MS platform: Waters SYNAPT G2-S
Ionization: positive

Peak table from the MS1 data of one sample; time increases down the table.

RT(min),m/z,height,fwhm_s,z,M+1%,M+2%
6.69,367.147,9.5e2,10,1,31,-
6.69,310.176,4.8e2,9,-,-,-
6.69,592.296,3.7e2,5,-,-,-
6.71,141.066,1.0e3,7,-,-,-
6.71,346.220,9.6e2,10,-,-,-
6.71,273.108,8.3e2,7,-,-,-
6.71,291.143,3.9e2,11,-,-,-
6.72,156.101,1.6e3,7,-,-,-
6.72,130.097,1.6e3,6,-,-,-
6.72,216.122,1.0e3,7,-,-,-
6.72,316.212,6.7e2,5,-,-,-
6.75,127.039,1.5e3,7,-,-,-
6.75,142.086,1.3e3,6,-,-,-
6.75,286.175,1.1e3,10,-,-,-
6.75,163.060,9.3e2,9,-,-,-
6.75,273.180,9.2e2,13,-,-,-
6.75,230.114,7.5e2,9,-,-,-
6.75,526.174,7.4e2,9,-,-,-
6.75,255.144,7.3e2,9,-,-,-
6.75,171.065,6.3e2,7,-,-,-
6.75,237.122,5.0e2,6,-,-,-
6.75,109.028,3.5e2,10,-,-,-
6.77,173.092,7.7e2,30,-,-,-
6.77,270.063,7.1e2,10,-,-,-
6.77,260.124,6.4e2,7,-,-,-
6.77,150.055,6.3e2,8,-,-,-
6.77,325.112,5.9e2,6,-,-,-
6.77,212.091,5.8e2,8,-,-,-
6.77,384.069,5.8e2,13,-,-,-
6.77,168.066,5.0e2,14,-,-,-
6.77,531.129,4.0e2,8,-,-,-
6.77,215.139,3.9e2,26,-,-,-
6.77,211.112,3.6e2,18,-,-,-
6.79,281.112,7.2e2,8,-,-,-
6.79,340.183,3.9e2,6,-,-,-
6.79,831.298,3.8e2,22,-,-,-
6.79,235.107,3.6e2,7,-,-,-
6.80,323.159,1.2e3,4,-,-,-
6.80,344.205,1.1e3,5,1,22,-
6.80,262.121,6.4e2,12,-,-,-
6.80,487.156,6.1e2,8,-,-,-
6.80,338.169,5.9e2,9,-,-,-
6.80,659.229,5.9e2,9,1,36,-
6.80,258.098,5.6e2,8,-,-,-
6.80,175.107,4.2e2,29,-,-,-
6.82,251.138,1.7e3,11,-,-,-
6.82,244.129,8.5e2,6,-,-,-
6.82,195.076,6.2e2,4,-,-,-
6.82,358.197,4.4e2,6,-,-,-
6.82,289.137,4.2e2,10,-,-,-
6.82,132.102,4.0e2,13,-,-,-
6.82,246.107,3.9e2,5,-,-,-
6.84,262.122,9.3e2,8,-,-,-
6.84,162.055,8.3e2,6,-,-,-
6.84,311.121,6.8e2,4,-,-,-
6.84,275.105,3.7e2,20,-,-,-
6.86,422.101,1.7e3,11,-,-,-
6.86,519.113,1.5e3,11,1,26,-
6.86,275.069,1.4e3,11,-,-,-
6.86,219.047,1.1e3,6,-,-,-
6.86,176.091,8.7e2,3,-,-,-
6.86,189.032,8.7e2,13,-,-,-
6.86,305.160,8.6e2,9,-,-,-
6.86,156.065,6.6e2,11,-,-,-
6.86,388.389,4.9e2,9,-,-,-
6.86,130.050,4.7e2,12,-,-,-
6.86,196.107,4.0e2,7,-,-,-
6.86,211.115,4.0e2,10,-,-,-
6.86,293.150,3.9e2,6,-,-,-
6.87,497.132,1.6e3,10,1,28,-
6.87,154.050,1.6e3,5,-,-,-
6.87,515.536,9.4e2,40,-,-,-
6.87,283.128,7.6e2,6,-,-,-
6.87,138.054,6.7e2,12,-,-,-
6.87,836.233,4.6e2,15,-,-,-
6.87,182.092,4.2e2,7,-,-,-
6.87,241.271,3.9e2,15,-,-,-
6.89,453.142,1.5e3,11,1,21,-
6.89,100.075,8.0e2,10,-,-,-
6.89,236.148,4.4e2,16,-,-,-
6.89,257.001,4.3e2,5,-,-,-
6.89,143.081,3.5e2,15,-,-,-
6.91,410.104,1.4e3,4,-,-,-
6.91,362.216,1.3e3,8,-,-,-
6.91,224.127,9.8e2,13,-,-,-
6.91,196.096,9.2e2,6,-,-,-
6.91,341.171,8.5e2,7,-,-,-
6.91,332.206,7.1e2,7,-,-,-
6.91,307.078,6.8e2,6,-,-,-
6.91,118.086,5.6e2,11,-,-,-
6.92,295.164,1.3e3,7,-,-,-
6.92,116.070,1.2e3,28,-,-,-
6.92,175.118,1.1e3,10,-,-,-
6.92,113.071,9.1e2,5,-,-,-
6.92,115.086,7.4e2,6,-,-,-
6.92,199.119,7.4e2,12,-,-,-
6.92,573.192,5.2e2,32,-,-,-
6.92,332.204,5.1e2,7,-,-,-
6.92,112.086,4.2e2,12,-,-,-
6.92,762.223,3.6e2,16,-,-,-
